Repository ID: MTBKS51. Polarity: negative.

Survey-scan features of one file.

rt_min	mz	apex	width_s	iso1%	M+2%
1.90	117.021	2.4e1	4	-	-
1.92	341.102	1.3e1	4	-	-
1.92	779.225	1.2e1	4	-	-
1.92	160.893	8.1e0	6	-	-
1.93	404.067	2.4e1	5	-	-
1.94	522.081	1.0e1	3	-	-
1.94	566.065	1.3e1	4	-	-
1.95	100.931	6.1e0	5	-	-
1.96	102.951	1.7e1	4	-	-
1.97	646.197	3.7e1	3	-	-
1.97	569.071	7.7e0	2	-	-
1.97	162.891	7.1e0	3	-	-
1.98	764.209	3.4e1	4	-	-
1.99	130.088	1.4e1	4	-	-
2.00	343.095	6.2e0	3	-	-
2.01	664.068	2.0e1	7	-	-
2.02	520.075	3.1e1	6	-	-
2.02	582.169	1.5e1	4	-	-
2.02	1007.295	1.1e1	6	-	-
2.02	103.921	9.1e0	9	-	-
2.03	359.035	4.1e1	4	-	-
2.03	779.229	7.1e0	4	-	-
2.03	162.896	6.1e0	4	-	-
2.05	117.937	5.4e0	5	-	-
2.05	686.177	3.0e1	3	-	-
2.06	686.192	3.4e1	5	-	-
2.06	682.148	1.7e1	3	-	-
2.06	565.028	1.4e1	4	-	-
2.06	262.854	6.5e0	5	-	-
2.08	1079.334	7.1e0	5	114	-
2.08	114.942	4.1e0	6	-	-
2.09	582.160	2.2e1	3	-	-
2.09	456.942	8.1e0	5	-	-
2.09	134.984	4.1e0	6	-	-
2.10	152.898	1.3e1	7	-	-
2.11	172.874	3.0e0	4	-	-
2.11	835.228	1.3e1	4	-	-
2.12	270.872	4.1e0	6	-	-
2.13	559.195	3.8e1	2	-	-
2.13	183.016	1.3e1	8	-	-
2.14	392.024	2.0e1	4	-	-
2.15	360.030	1.6e1	5	-	-
2.17	565.047	1.8e1	6	-	-
2.17	173.870	9.1e0	4	-	-
2.17	145.929	6.1e0	8	-	-
2.18	159.887	9.9e0	3	-	-
2.21	157.081	6.1e0	2	-	-
2.22	402.990	2.3e1	2	-	-
2.22	506.176	3.0e0	4	-	-
2.24	501.141	1.6e1	3	-	-
2.24	629.196	1.6e1	3	-	-
2.24	160.889	4.7e0	4	-	-
2.27	580.150	2.7e1	2	-	-
2.29	644.132	2.6e1	4	-	-
2.29	152.901	2.5e1	5	-	-
2.29	645.120	1.6e1	6	-	-
2.29	466.975	7.5e0	3	-	-
2.30	783.053	2.9e1	3	-	-
2.31	590.014	3.0e1	4	-	-
2.31	344.999	1.3e1	2	-	-
2.31	468.964	1.0e1	4	-	-
2.32	589.020	2.8e1	3	-	-
2.33	591.032	1.9e1	3	-	-
2.33	102.947	1.2e1	4	-	-
2.37	103.924	1.2e1	6	-	-
2.38	178.978	8.1e0	4	-	-
2.39	565.038	1.4e1	4	-	-
2.39	490.049	3.0e0	4	-	-
2.40	117.932	1.1e1	9	-	-
2.41	612.156	1.1e1	6	-	-
2.42	180.065	2.0e1	4	-	-
2.43	179.038	4.2e1	4	-	-
2.43	385.116	2.1e1	2	-	-
2.44	116.929	4.1e1	70	-	-
2.44	283.049	1.4e1	2	-	-
2.44	510.082	1.0e1	3	-	-
2.46	508.109	1.8e1	4	-	-
2.46	1009.296	9.1e0	3	-	-
2.47	100.934	7.6e0	3	-	-
2.48	101.024	1.1e1	3	-	-
2.49	183.018	1.2e1	6	-	-
2.49	162.985	8.8e0	9	-	-
2.50	146.941	7.9e0	5	-	-
2.51	206.974	1.2e1	4	-	-
2.52	385.124	2.1e1	5	-	-
2.52	183.013	1.5e1	4	-	-
2.52	190.931	6.1e0	6	-	-
2.53	364.034	5.1e0	5	-	-
2.54	612.133	7.1e0	5	-	-
2.55	360.023	8.1e0	5	-	-
2.55	162.903	1.0e1	9	-	-
2.58	611.139	2.2e1	7	-	-
2.58	306.076	1.0e1	4	-	-
2.58	146.936	9.1e0	3	-	-
2.58	100.932	5.1e0	2	-	-
2.59	458.939	2.9e1	5	-	-
2.59	478.032	2.3e1	4	-	-
2.59	152.898	1.8e1	3	-	-
2.59	566.930	4.1e0	3	-	-
2.60	620.018	9.1e0	4	-	-
2.60	520.949	1.5e1	4	-	-
2.60	142.948	3.0e0	7	-	-
2.61	137.012	3.3e1	13	-	-
2.61	444.038	1.0e1	3	-	-
2.65	611.145	2.2e1	7	-	-
2.66	114.056	1.8e1	4	-	-
2.66	102.949	1.8e1	9	-	-
2.66	137.008	3.4e1	4	-	-
2.68	566.047	1.5e1	3	-	-
2.68	317.091	5.1e0	5	-	-
2.70	152.902	1.0e1	4	-	-
2.71	146.086	1.3e1	2	-	-
2.71	103.919	9.2e0	4	-	-
2.71	174.880	6.1e0	5	-	-
2.72	115.922	9.1e0	11	-	-
2.73	728.204	1.9e1	3	-	-
2.73	156.894	6.1e0	3	-	-
2.74	161.041	4.1e0	5	-	-
2.75	183.016	1.3e1	8	-	-
2.75	422.023	1.2e1	4	-	-
2.75	100.931	7.1e0	5	-	-
2.75	173.874	6.6e0	6	-	-
2.76	102.946	1.7e1	5	-	-
2.77	296.003	1.9e1	4	-	-
2.77	121.031	1.9e1	4	-	-
2.77	236.977	1.6e1	3	-	-
2.78	612.149	5.1e0	4	-	-
2.79	160.900	7.1e0	4	-	-
2.80	134.988	7.1e0	5	-	-
2.81	137.009	4.1e1	15	-	-
2.81	115.919	1.1e1	4	-	-
2.82	146.937	8.1e0	4	-	-
2.83	104.929	3.0e0	3	-	-
2.84	354.075	1.5e1	6	-	-
2.84	393.971	8.1e0	4	-	-
2.85	162.980	8.0e0	5	-	-
2.86	406.026	1.2e1	3	-	-
2.86	100.935	9.1e0	3	-	-
2.86	173.879	6.9e0	6	-	-
2.87	412.011	1.4e1	2	-	-
2.87	145.934	5.7e0	6	-	-
2.88	152.898	1.0e1	8	-	-
2.88	183.022	1.2e1	5	-	-
2.90	352.853	4.1e0	2	-	-
2.91	547.172	1.4e1	4	-	-
2.91	103.921	8.1e0	3	-	-
2.92	146.940	1.4e1	3	-	-
2.93	549.190	1.3e1	3	-	-
2.93	218.872	9.1e0	6	-	-
2.93	161.046	3.0e0	4	-	-
2.93	717.081	3.0e0	4	-	-
2.94	432.103	4.5e1	3	-	-
2.94	463.057	2.3e1	4	-	-
2.96	137.010	4.5e1	17	-	-
2.96	100.931	7.0e0	6	-	-
2.97	780.107	2.1e1	3	-	-
2.98	102.950	1.9e1	14	-	-
2.98	611.151	1.6e1	4	-	-
2.99	117.930	1.2e1	4	-	-
3.00	358.034	2.7e1	5	-	-
3.00	117.934	1.2e1	4	-	-
3.01	229.015	5.4e0	5	-	-
3.01	613.144	3.0e0	7	-	-
3.02	360.013	6.1e0	3	-	-
3.03	517.150	2.7e1	3	-	-
3.03	429.150	7.1e0	3	-	-
3.04	103.920	1.3e1	3	-	-
3.04	620.005	9.6e0	3	-	-
3.04	100.928	8.1e0	3	-	-
3.05	159.900	5.1e0	5	-	-
3.06	118.990	8.5e0	6	-	-
3.08	206.975	1.3e1	18	-	-
3.09	134.986	7.5e0	3	-	-
3.11	128.032	4.1e0	5	-	-
3.12	152.901	6.1e0	3	-	-
3.13	102.951	2.3e1	6	-	-
3.13	145.931	7.3e0	4	-	-
3.13	601.072	5.1e0	6	-	-
3.14	436.041	4.4e1	2	-	-
3.14	174.872	7.1e0	3	-	-
3.15	102.948	2.1e1	8	-	-
3.15	179.055	5.1e0	4	-	-
3.15	700.178	1.5e1	2	-	-
3.16	377.056	3.7e1	2	-	-
3.16	101.027	1.3e1	4	-	-
3.18	103.919	9.1e0	4	-	-
3.21	108.022	3.4e1	2	-	-
3.21	109.031	2.8e1	3	-	-
3.22	564.038	3.9e1	3	-	-
3.22	117.056	2.6e1	3	-	-
3.22	386.106	2.2e1	5	-	-
3.22	471.103	2.1e1	2	-	-
3.22	223.062	2.0e1	3	-	-
3.22	217.014	1.2e1	2	-	-
3.22	593.086	1.1e1	3	-	-
3.23	135.046	4.2e1	3	-	-
3.23	233.046	1.0e1	4	-	-
3.25	193.056	4.4e1	4	-	-
3.25	103.922	1.2e1	6	-	-
3.25	569.932	4.1e0	4	-	-
3.26	218.870	5.1e0	4	-	-
3.27	121.029	4.1e0	4	-	-
3.30	137.010	4.2e1	5	-	-
3.30	178.985	4.1e0	5	-	-
3.31	767.142	3.3e1	3	-	-
3.31	152.900	8.3e0	4	-	-
3.31	100.932	7.1e0	9	-	-
3.34	118.993	5.1e0	4	-	-
3.35	516.017	3.0e1	4	-	-
3.35	102.949	2.0e1	7	-	-
3.36	194.021	1.9e1	2	-	-
3.36	103.922	8.0e0	5	-	-
3.37	183.017	1.4e1	6	-	-
3.38	1010.198	4.2e1	2	-	-
3.38	1023.170	4.0e1	3	-	-
3.38	587.024	3.6e1	4	-	-
3.38	594.034	3.2e1	4	-	-
3.38	358.031	1.7e1	6	-	-
3.39	478.081	4.0e1	4	-	-
3.39	548.023	2.9e1	2	-	-
3.39	512.076	1.2e1	3	-	-
3.39	196.881	8.0e0	2	-	-
3.40	152.894	2.8e1	6	-	-
3.40	115.922	1.6e1	3	-	-
3.40	332.013	1.4e1	3	-	-
3.40	1000.083	7.3e0	3	-	-
3.41	861.230	3.0e1	3	60	-
3.41	1093.048	1.9e1	3	-	-
3.41	1981.240	1.0e1	4	-	-
3.42	499.968	2.8e1	4	-	-
3.42	934.093	2.4e1	3	-	-
3.43	115.919	1.4e1	5	-	-
3.44	299.081	3.7e1	3	-	-
3.44	739.114	2.9e1	3	-	-
3.44	375.147	1.7e1	3	-	-
3.45	784.153	2.6e1	3	-	-
3.48	551.175	3.0e1	6	-	-
3.49	503.145	2.2e1	3	-	-
3.49	581.177	1.1e1	5	-	-
3.50	160.041	4.2e1	3	-	-
3.51	183.010	1.3e1	5	-	-
3.51	128.927	6.1e0	4	-	-
3.52	102.947	2.2e1	6	-	-
3.53	611.156	1.0e1	8	-	-
3.53	134.986	6.1e0	4	-	-
3.53	150.922	3.0e0	5	-	-
3.53	636.170	3.4e1	3	-	-
3.55	247.063	4.3e1	4	-	-
3.56	116.929	4.3e1	9	-	-
3.56	137.011	4.3e1	21	-	-
3.56	293.124	3.0e1	3	-	-
3.56	146.940	1.1e1	7	-	-
3.56	162.986	8.1e0	4	-	-
3.57	784.149	2.8e1	4	-	-
3.57	135.046	1.5e1	3	-	-
3.57	178.980	6.5e0	6	-	-
3.59	462.120	1.3e1	4	-	-
3.59	100.949	4.1e0	4	-	-
3.60	337.112	2.6e1	4	-	-
3.60	444.105	2.4e1	4	-	-
3.60	102.948	2.1e1	7	-	-
3.60	371.950	1.0e1	3	-	-
3.61	306.084	8.1e0	3	-	-
3.61	175.063	6.1e0	7	-	-
3.64	493.118	1.7e1	3	-	-
3.64	387.801	6.1e0	7	-	-
3.64	206.972	8.8e0	6	-	-
3.64	156.894	4.1e0	4	-	-
3.65	885.256	1.7e1	3	-	-
3.65	829.314	1.0e1	3	-	-
3.67	162.988	1.0e1	4	-	-
3.68	581.196	2.3e1	2	-	-
3.68	103.920	1.1e1	17	-	-
3.68	118.992	8.1e0	4	-	-
3.70	530.045	1.6e1	5	-	-
3.70	387.133	1.5e1	2	-	-
3.70	743.215	8.4e0	5	-	-
3.71	447.059	4.3e1	3	-	-
3.71	514.152	1.6e1	2	-	-
3.72	455.111	3.7e1	4	-	-
3.72	173.872	7.7e0	3	-	-
3.72	835.151	5.1e0	5	-	-
3.74	554.035	4.1e1	2	-	-
3.74	593.145	1.8e1	2	-	-
3.75	102.948	1.8e1	6	-	-
3.75	607.023	1.0e1	3	-	-
3.75	840.148	2.0e1	3	-	-
3.75	346.051	1.5e1	3	-	-
3.75	464.108	9.1e0	6	-	-
3.76	161.045	2.1e1	3	-	-
3.76	429.805	5.1e0	3	-	-
3.76	158.901	3.0e0	4	-	-
3.77	744.077	1.7e1	3	-	-
3.78	206.973	1.4e1	10	-	-
3.79	209.044	1.8e1	3	-	-
3.79	183.011	1.5e1	4	-	-
3.80	145.934	6.1e0	4	-	-
3.81	492.109	2.1e1	4	-	-
3.81	103.917	1.1e1	2	-	-
3.81	648.173	1.1e1	3	-	-
3.82	611.137	8.1e0	3	-	-
3.83	447.058	3.4e1	9	-	-
3.83	115.922	1.6e1	18	-	-
3.83	1341.363	1.3e1	3	-	-
3.84	453.101	4.4e1	3	-	-
3.84	191.031	4.3e1	4	-	-
3.84	876.147	4.2e1	4	-	-
3.84	866.160	2.8e1	3	-	-
3.84	486.038	2.7e1	5	-	-
3.84	193.050	1.8e1	4	-	-
3.84	914.183	1.4e1	5	-	-
3.84	1265.192	1.0e1	3	-	-
3.85	923.106	3.8e1	3	-	-
3.85	809.208	3.7e1	4	-	-
3.85	529.036	3.6e1	3	-	-
3.85	266.082	3.2e1	4	-	-
3.85	867.183	2.4e1	3	-	-
3.85	784.136	2.3e1	8	-	-
3.85	117.929	1.7e1	4	-	-
3.86	115.920	1.6e1	5	-	-
3.86	509.990	2.7e1	3	-	-
3.86	520.012	2.5e1	4	-	-
3.88	581.188	4.2e1	4	-	-
3.88	593.146	4.2e1	4	-	-
3.90	537.197	2.3e1	3	-	-
3.91	532.994	3.7e1	3	-	-
3.92	987.124	4.3e1	3	50	-
3.92	499.054	4.1e1	4	-	-
3.92	571.985	3.5e1	4	-	-
3.92	857.173	2.2e1	3	-	-
3.92	905.139	1.5e1	2	-	-
3.92	477.716	1.4e1	3	-	-
3.92	101.025	4.1e0	4	-	-
3.93	311.926	1.7e1	4	-	-
3.94	547.019	3.6e1	3	-	-
3.94	519.035	3.3e1	3	-	-
3.94	580.980	1.4e1	5	-	-
3.94	643.962	1.2e1	3	-	-
3.96	341.106	4.4e1	2	-	-
3.97	536.000	4.5e1	3	-	-
3.97	455.082	4.1e1	4	-	-
3.97	771.229	3.9e1	3	-	-
3.97	137.010	3.8e1	13	-	-
3.97	537.002	3.7e1	4	-	-
3.97	916.088	2.9e1	5	64	-
3.98	577.153	2.3e1	5	-	-
3.98	611.142	2.3e1	5	-	-
3.98	441.035	2.2e1	4	-	-
3.98	487.041	9.1e0	3	-	-
3.99	1067.374	4.4e1	2	-	-
3.99	1255.317	3.0e1	4	-	-
4.00	121.033	1.8e1	4	-	-
4.00	533.051	1.7e1	4	-	-
4.00	760.159	1.2e1	3	-	-
4.01	191.037	4.4e1	3	-	-
4.01	836.358	3.6e1	3	-	-
4.01	627.155	2.2e1	4	54	-
4.02	720.091	1.7e1	5	-	-
4.02	728.254	9.1e0	4	-	-
4.03	153.093	3.6e1	3	-	-
4.03	178.976	7.8e0	5	-	-
4.03	475.061	6.8e0	3	-	-
4.03	262.862	6.1e0	8	-	-
4.03	307.096	4.2e1	4	-	-
4.03	492.101	3.7e1	5	-	-
4.03	797.311	2.3e1	4	-	-
4.03	161.047	2.1e1	4	-	-
4.03	113.021	9.5e0	3	-	-
4.04	195.065	4.2e1	3	-	-
4.04	102.949	1.9e1	7	-	-
4.04	115.919	1.1e1	7	-	-
4.04	843.297	9.1e0	4	-	-
4.05	341.104	7.1e0	4	-	-
4.05	114.930	4.5e0	5	-	-
4.06	532.139	5.6e0	3	-	-
4.07	879.326	2.7e1	5	56	-
4.07	103.918	1.1e1	6	-	-
4.08	145.932	7.6e0	11	-	-
4.09	549.195	1.4e1	3	-	-
4.09	183.015	1.4e1	13	-	-
4.09	1273.325	1.1e1	4	-	-
4.09	593.130	8.1e0	3	-	-
4.09	190.925	6.1e0	5	-	-
4.10	206.974	1.3e1	8	-	-
4.13	385.110	3.4e1	6	-	-
4.13	481.058	2.5e1	6	-	-
4.13	611.170	7.1e0	4	-	-
4.14	351.118	1.6e1	2	-	-
4.14	217.862	8.1e0	5	-	-
4.14	594.140	3.1e1	4	-	-
4.14	697.123	1.7e1	3	-	-
4.14	358.023	1.0e1	4	-	-
4.15	576.639	1.8e1	4	-	-
4.15	683.625	1.8e1	4	-	-
4.15	117.928	8.1e0	4	-	-
4.16	572.586	3.8e1	4	66	-
4.16	546.136	2.9e1	3	-	-
4.16	1297.366	2.5e1	5	-	-
4.16	990.289	1.0e1	4	-	-
4.17	205.053	1.6e1	5	-	-
